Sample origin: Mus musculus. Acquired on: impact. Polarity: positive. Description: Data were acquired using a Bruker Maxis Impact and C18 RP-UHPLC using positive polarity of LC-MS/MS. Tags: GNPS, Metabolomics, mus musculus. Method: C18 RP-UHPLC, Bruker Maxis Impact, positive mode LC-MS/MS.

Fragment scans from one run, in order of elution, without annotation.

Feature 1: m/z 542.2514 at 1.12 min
70.0661 = 8, 86.0965 = 5, 110.0699 = 5, 120.0826 = 4, 129.1027 = 8, 136.0747 = 100, 137.0785 = 10, 147.1104 = 5, 159.0761 = 4, 184.1097 = 5, 187.0696 = 8, 204.0982 = 22, 212.1015 = 13, 213.0866 = 5, 215.1403 = 5, 217.1173 = 5, 223.1072 = 83, 224.1097 = 12, 234.1465 = 6, 235.1458 = 7, 243.1329 = 5, 251.1017 = 20, 284.1240 = 10, 301.1517 = 48, 302.0992 = 14, 302.1552 = 9, 311.1246 = 4, 327.1264 = 5, 338.1338 = 6, 344.1911 = 5, 345.1752 = 5, 348.1191 = 10, 362.2062 = 6, 366.1289 = 6, 373.1372 = 8, 433.2388 = 6

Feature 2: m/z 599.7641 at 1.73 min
102.0554 = 3, 129.0670 = 2, 129.1016 = 3, 130.0480 = 4, 136.0749 = 100, 137.0769 = 10, 173.0541 = 7, 175.0692 = 11, 183.0750 = 3, 203.0650 = 7, 216.1325 = 2, 217.1172 = 3, 223.1065 = 4, 234.1442 = 11, 235.1443 = 10, 244.1282 = 2, 245.0680 = 3, 263.1370 = 3, 272.1230 = 4, 302.0981 = 9, 303.0985 = 2, 309.1298 = 2, 316.1113 = 2, 320.1219 = 4, 344.1888 = 4, 345.1752 = 8, 348.1182 = 16, 349.1197 = 5, 362.2030 = 6, 366.1270 = 8, 367.1348 = 4, 373.1335 = 6, 401.1703 = 3, 433.2383 = 5, 501.1905 = 2, 562.2788 = 4

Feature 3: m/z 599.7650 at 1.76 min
84.0817 = 3, 101.0705 = 4, 129.1024 = 5, 130.0507 = 3, 136.0749 = 100, 137.0772 = 8, 147.1124 = 4, 157.0580 = 3, 173.0542 = 8, 175.0696 = 10, 183.0794 = 3, 185.0568 = 5, 200.1004 = 7, 203.0658 = 6, 215.1386 = 3, 217.1164 = 4, 223.1092 = 5, 234.1448 = 8, 235.1426 = 9, 270.1110 = 3, 272.1212 = 4, 302.0981 = 13, 303.1005 = 6, 320.1308 = 5, 338.1346 = 5, 344.1885 = 5, 345.1412 = 4, 345.1736 = 6, 348.1186 = 15, 349.1285 = 3, 362.2020 = 9, 366.1326 = 6, 373.1375 = 10, 433.2390 = 7, 501.1845 = 5, 562.2825 = 5

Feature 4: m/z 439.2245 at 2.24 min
70.0664 = 19, 72.0819 = 17, 110.0712 = 100, 111.0717 = 6, 143.1171 = 45, 156.0768 = 10, 162.1024 = 12, 169.0969 = 5, 171.1118 = 15, 199.1078 = 36, 203.1015 = 6, 215.1383 = 89, 216.1429 = 10, 221.1024 = 28, 227.1024 = 38, 228.1064 = 5, 233.1082 = 9, 235.1188 = 9, 239.1137 = 13, 249.0983 = 13, 250.0828 = 6, 267.1083 = 31, 268.1112 = 7, 295.1022 = 5, 334.1862 = 9, 350.1454 = 6, 352.1972 = 12, 354.1718 = 36, 354.6728 = 16, 356.1450 = 34, 357.1479 = 9, 368.1581 = 7, 378.1406 = 20, 396.1507 = 33, 397.1533 = 6, 424.1470 = 21

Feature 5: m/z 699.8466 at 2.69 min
70.0653 = 3, 84.0814 = 3, 110.0721 = 4, 129.1015 = 23, 130.1056 = 2, 155.0813 = 2, 161.0927 = 4, 171.0751 = 3, 173.0915 = 2, 183.1491 = 2, 189.0856 = 3, 217.0817 = 2, 229.1540 = 100, 230.1570 = 11, 231.1629 = 2, 242.1846 = 2, 244.1644 = 2, 252.1066 = 3, 253.0953 = 3, 300.1188 = 5, 318.1295 = 4, 357.2495 = 5, 358.2549 = 2, 389.1656 = 3, 409.1479 = 2, 585.7715 = 2, 586.2764 = 2, 595.2421 = 2, 612.2715 = 4, 634.3021 = 4, 634.8024 = 3, 640.2670 = 4, 668.3352 = 2, 669.3380 = 2, 691.3410 = 2, 699.8471 = 55

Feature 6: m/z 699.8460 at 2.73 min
70.0670 = 8, 86.0976 = 4, 102.0549 = 4, 110.0717 = 6, 129.1019 = 30, 136.0757 = 5, 161.0927 = 4, 173.1285 = 5, 185.0768 = 4, 187.1082 = 4, 189.0872 = 4, 201.0870 = 4, 213.0837 = 6, 215.1380 = 4, 229.1543 = 100, 230.1120 = 23, 230.1561 = 13, 231.0983 = 5, 244.1622 = 6, 252.1093 = 4, 253.0919 = 4, 259.0916 = 17, 267.1102 = 7, 300.0977 = 4, 318.1266 = 4, 344.1825 = 4, 354.1645 = 4, 357.2499 = 6, 372.1790 = 13, 516.2715 = 4, 612.2756 = 4, 634.2954 = 4, 691.3458 = 4, 697.3365 = 5, 698.3456 = 4, 699.8455 = 40

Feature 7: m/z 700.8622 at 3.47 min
70.0659 = 5, 86.0965 = 5, 120.0805 = 3, 136.0752 = 17, 157.0963 = 4, 169.1326 = 4, 183.1487 = 18, 185.0913 = 4, 197.1280 = 11, 211.1441 = 8, 215.1378 = 2, 229.1544 = 100, 230.1576 = 15, 243.1091 = 4, 249.1592 = 17, 250.1618 = 3, 277.1531 = 12, 278.1577 = 3, 279.1335 = 6, 282.1819 = 9, 303.1679 = 2, 316.1864 = 10, 328.1695 = 10, 332.6573 = 3, 341.1678 = 3, 374.2068 = 6, 396.2236 = 6, 399.2412 = 3, 405.2007 = 2, 427.2351 = 5, 448.7149 = 4, 453.2451 = 2, 471.2428 = 3, 554.2719 = 2, 567.2927 = 3, 681.3320 = 3

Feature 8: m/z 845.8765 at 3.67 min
118.0868 = 5, 120.0805 = 23, 173.1265 = 4, 185.0930 = 4, 187.1437 = 100, 188.1471 = 11, 201.1218 = 6, 215.1386 = 71, 216.0950 = 5, 216.1409 = 9, 219.1431 = 42, 220.1478 = 7, 231.0981 = 4, 234.1204 = 4, 244.1295 = 3, 247.1440 = 27, 248.1453 = 5, 262.1181 = 8, 284.1604 = 3, 302.1702 = 39, 303.1726 = 5, 330.1672 = 5, 345.1390 = 4, 348.1772 = 4, 361.1872 = 19, 362.1877 = 5, 480.2618 = 4, 508.2550 = 4, 629.7443 = 4, 695.2936 = 8, 695.7965 = 5, 738.8071 = 8, 739.3116 = 9, 739.8109 = 4, 837.3717 = 4, 845.8760 = 12

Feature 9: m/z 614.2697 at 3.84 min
120.0812 = 4, 126.0226 = 5, 148.0032 = 11, 159.0925 = 4, 187.1067 = 3, 208.0656 = 5, 213.1644 = 3, 215.1381 = 4, 227.1458 = 7, 227.1783 = 3, 229.1548 = 8, 241.1956 = 3, 319.2453 = 8, 337.2539 = 25, 338.2572 = 8, 352.1594 = 4, 354.1725 = 3, 359.2343 = 3, 395.2565 = 10, 462.2684 = 100, 463.2718 = 36, 464.2657 = 9, 480.2786 = 19, 481.2457 = 3, 481.2837 = 5, 484.2502 = 12, 485.2548 = 3, 498.2895 = 9, 499.2902 = 4, 500.2170 = 5, 502.2603 = 14, 503.2625 = 3, 518.2274 = 3, 520.2708 = 13, 536.2360 = 18, 537.2401 = 5

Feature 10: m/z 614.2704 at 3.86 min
86.0975 = 8, 120.0807 = 4, 126.0201 = 7, 148.0043 = 9, 157.1333 = 13, 159.0892 = 5, 171.1124 = 4, 185.1305 = 5, 208.0611 = 3, 213.1607 = 4, 215.1387 = 4, 227.1414 = 5, 227.1761 = 5, 229.1558 = 12, 242.1500 = 7, 243.1341 = 4, 279.1333 = 5, 319.2419 = 6, 337.2531 = 31, 338.2579 = 9, 340.1867 = 4, 395.2551 = 9, 462.2683 = 100, 463.2718 = 29, 464.2717 = 9, 480.2795 = 19, 481.2822 = 5, 484.2511 = 15, 498.2897 = 8, 500.2134 = 4, 502.2602 = 17, 516.2995 = 3, 518.2212 = 3, 520.2723 = 13, 536.2357 = 16, 537.2339 = 5

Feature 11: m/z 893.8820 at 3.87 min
86.0954 = 2, 126.0207 = 2, 187.1077 = 1, 199.1463 = 2, 201.1199 = 1, 208.0656 = 2, 215.1382 = 1, 227.1408 = 1, 227.1785 = 1, 229.1198 = 1, 229.1555 = 3, 303.1728 = 3, 319.2415 = 3, 330.1855 = 1, 337.2539 = 19, 338.2581 = 4, 352.1529 = 1, 354.1725 = 1, 462.2680 = 100, 463.2727 = 30, 464.2708 = 9, 465.2748 = 3, 478.2622 = 1, 480.2778 = 39, 481.2839 = 11, 482.2872 = 3, 498.2888 = 25, 499.2927 = 8, 500.2881 = 3, 514.2654 = 1, 516.2969 = 4, 520.2749 = 2, 536.2364 = 1, 538.2795 = 1, 890.4963 = 2, 891.4973 = 2

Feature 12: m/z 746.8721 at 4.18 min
70.0665 = 5, 86.0975 = 9, 120.0804 = 4, 141.1023 = 2, 167.0805 = 2, 169.0972 = 4, 185.0917 = 2, 187.1078 = 3, 203.1028 = 100, 204.1056 = 12, 205.1073 = 2, 216.0990 = 2, 217.1337 = 2, 236.1031 = 3, 245.1278 = 2, 254.1142 = 3, 316.1822 = 5, 328.1682 = 2, 346.1767 = 4, 367.1961 = 2, 385.2088 = 2, 417.2120 = 3, 460.2187 = 2, 478.1912 = 2, 514.2381 = 2, 514.7271 = 3, 515.2303 = 2, 523.7366 = 3, 531.2592 = 3, 580.2783 = 2, 607.2892 = 2, 661.3010 = 2, 678.3274 = 3, 705.2906 = 2, 722.3151 = 6, 723.3240 = 2

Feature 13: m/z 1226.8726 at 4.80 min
313.2159 = 1, 337.2518 = 5, 338.2556 = 1, 343.2622 = 1, 355.2628 = 68, 356.2662 = 18, 357.2692 = 2, 371.2574 = 1, 373.2735 = 100, 374.2769 = 25, 375.2800 = 3, 391.2841 = 18, 392.2881 = 5, 409.2946 = 3, 817.5821 = 5, 818.5859 = 3

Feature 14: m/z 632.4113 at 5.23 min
145.1003 = 1, 147.1160 = 1, 159.1159 = 2, 161.1323 = 1, 199.1479 = 1, 213.1625 = 2, 227.1798 = 1, 241.1919 = 1, 245.1546 = 5, 247.1666 = 1, 259.1690 = 1, 261.1844 = 2, 273.1862 = 1, 319.2405 = 1, 337.2534 = 4, 355.2627 = 100, 356.2664 = 27, 357.2667 = 3, 373.2729 = 14, 374.2763 = 4, 401.2520 = 2, 410.2590 = 1, 419.2623 = 1, 428.7731 = 1, 429.2311 = 4, 431.2734 = 2, 437.2733 = 1, 447.2414 = 18, 448.2474 = 6, 449.2479 = 1, 465.2527 = 47, 466.2547 = 18, 467.2586 = 3, 469.2496 = 1, 483.2623 = 11, 484.2654 = 3

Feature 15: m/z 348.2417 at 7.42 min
81.0698 = 4, 83.0862 = 5, 93.0694 = 4, 95.0869 = 3, 97.1009 = 3, 112.0286 = 12, 121.1012 = 6, 131.0011 = 18, 135.1154 = 5, 149.0105 = 13, 149.1329 = 5, 167.0218 = 11, 219.2072 = 3, 223.0492 = 14, 230.1370 = 5, 237.2165 = 3, 293.1790 = 16, 311.1891 = 100, 311.2552 = 4, 312.1915 = 16, 315.1823 = 3, 329.1982 = 53, 330.2041 = 12

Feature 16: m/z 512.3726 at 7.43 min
85.1011 = 1, 95.0859 = 2, 97.1020 = 1, 98.9833 = 5, 109.1000 = 1, 112.0290 = 2, 155.0090 = 11, 173.0202 = 3, 267.2718 = 2, 285.2733 = 2, 311.1873 = 6, 329.2019 = 2, 341.3052 = 100, 342.3080 = 20, 343.3087 = 1, 348.2419 = 2, 348.7421 = 1

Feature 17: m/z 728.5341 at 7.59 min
149.0125 = 5, 206.1263 = 4, 209.1194 = 3, 243.1413 = 8, 319.1945 = 4, 337.2047 = 7, 355.2166 = 6, 374.2572 = 31, 374.7618 = 20, 375.2575 = 3, 377.2657 = 100, 378.2686 = 23, 386.2592 = 4

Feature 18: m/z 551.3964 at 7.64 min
81.0702 = 2, 95.0854 = 3, 109.1015 = 3, 121.1010 = 2, 123.1161 = 3, 131.0011 = 11, 133.1007 = 2, 135.1150 = 1, 137.1313 = 2, 149.0116 = 17, 161.1307 = 2, 167.0225 = 8, 197.1189 = 33, 198.1219 = 1, 206.1239 = 27, 223.0487 = 3, 243.1428 = 13, 245.2263 = 2, 263.2369 = 8, 264.2408 = 2, 319.1948 = 15, 320.1973 = 3, 337.2047 = 63, 337.2735 = 6, 338.2084 = 14, 338.2778 = 2, 339.2094 = 2, 341.1992 = 1, 355.2155 = 9, 356.2192 = 2, 374.2577 = 100, 374.7596 = 53, 375.2617 = 14, 375.7594 = 2, 376.2556 = 2, 393.2323 = 7

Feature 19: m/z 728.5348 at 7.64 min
149.0113 = 2, 197.1195 = 7, 206.1240 = 7, 243.1431 = 6, 263.2365 = 2, 319.1943 = 2, 337.2050 = 9, 337.2734 = 2, 338.2090 = 2, 355.2157 = 1, 374.2580 = 100, 374.7595 = 52, 375.2612 = 15, 375.7616 = 3, 376.2552 = 3, 377.2662 = 79, 378.2693 = 13, 393.2313 = 3

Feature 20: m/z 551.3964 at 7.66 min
81.0711 = 2, 95.0840 = 4, 107.0847 = 2, 109.1013 = 2, 123.1166 = 4, 131.0009 = 14, 135.1165 = 2, 137.1288 = 2, 149.0114 = 21, 153.1242 = 2, 163.1468 = 1, 167.0220 = 11, 197.1188 = 29, 198.1225 = 1, 206.1242 = 28, 215.1246 = 1, 223.0481 = 3, 243.1428 = 15, 245.2271 = 2, 263.2365 = 7, 264.2382 = 2, 319.1939 = 16, 320.1962 = 3, 337.2048 = 76, 337.2754 = 8, 338.2072 = 14, 339.2110 = 3, 355.2144 = 10, 356.2185 = 2, 374.2577 = 100, 374.7599 = 52, 375.2614 = 13, 375.7624 = 3, 376.2581 = 2, 393.2313 = 6, 394.2345 = 2

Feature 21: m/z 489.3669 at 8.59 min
166.9856 = 5, 184.9500 = 16, 186.9459 = 4, 489.3655 = 100

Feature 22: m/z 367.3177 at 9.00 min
367.2690 = 4, 367.3174 = 100

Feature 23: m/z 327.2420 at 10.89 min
115.9621 = 39, 116.9711 = 19, 117.9596 = 18, 133.9702 = 16, 135.9676 = 12, 148.9617 = 29, 150.9574 = 12, 192.8733 = 15, 210.8817 = 58, 212.8789 = 28, 215.8896 = 37, 217.8843 = 16, 220.8691 = 38, 222.8657 = 15, 228.8943 = 59, 229.8919 = 11, 230.8702 = 31, 233.8993 = 100, 234.8999 = 26, 235.8927 = 39, 237.8891 = 11, 238.8770 = 69, 240.8722 = 28, 243.8846 = 37, 245.8801 = 22, 246.9061 = 25, 249.8580 = 10, 251.9102 = 58, 253.9038 = 32, 256.8888 = 49, 257.8878 = 10, 258.8840 = 25, 261.8943 = 81, 263.8891 = 22, 279.9039 = 16, 281.8988 = 14

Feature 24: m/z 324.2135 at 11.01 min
115.9646 = 38, 116.9719 = 35, 117.9583 = 8, 126.9671 = 5, 133.9727 = 10, 148.9602 = 29, 158.9547 = 6, 192.8721 = 18, 210.8833 = 41, 215.8884 = 28, 220.8695 = 32, 221.8698 = 5, 222.8656 = 7, 228.8927 = 45, 229.8950 = 6, 230.8758 = 20, 233.8999 = 100, 234.8992 = 10, 235.8961 = 11, 238.8776 = 49, 240.8737 = 7, 243.8823 = 21, 246.9019 = 8, 249.8562 = 5, 249.8907 = 7, 251.9088 = 64, 256.8882 = 43, 258.8776 = 12, 261.8926 = 55, 262.8962 = 6, 263.8895 = 6, 279.9046 = 30

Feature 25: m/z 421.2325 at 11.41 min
146.9829 = 3, 147.1176 = 13, 191.1425 = 6, 262.0493 = 11, 264.0415 = 5, 271.1134 = 5, 278.0783 = 16, 279.0877 = 3, 280.0773 = 4, 297.1147 = 3, 325.1447 = 3, 344.6619 = 7, 345.1664 = 2, 345.6575 = 4, 346.1607 = 2, 352.6790 = 100, 353.1829 = 32, 353.6762 = 35, 354.1780 = 17, 354.6772 = 10, 355.1727 = 3, 403.2057 = 15

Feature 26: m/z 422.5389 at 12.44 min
131.0028 = 67, 149.0118 = 100, 167.0189 = 22, 317.4869 = 20, 337.4944 = 20
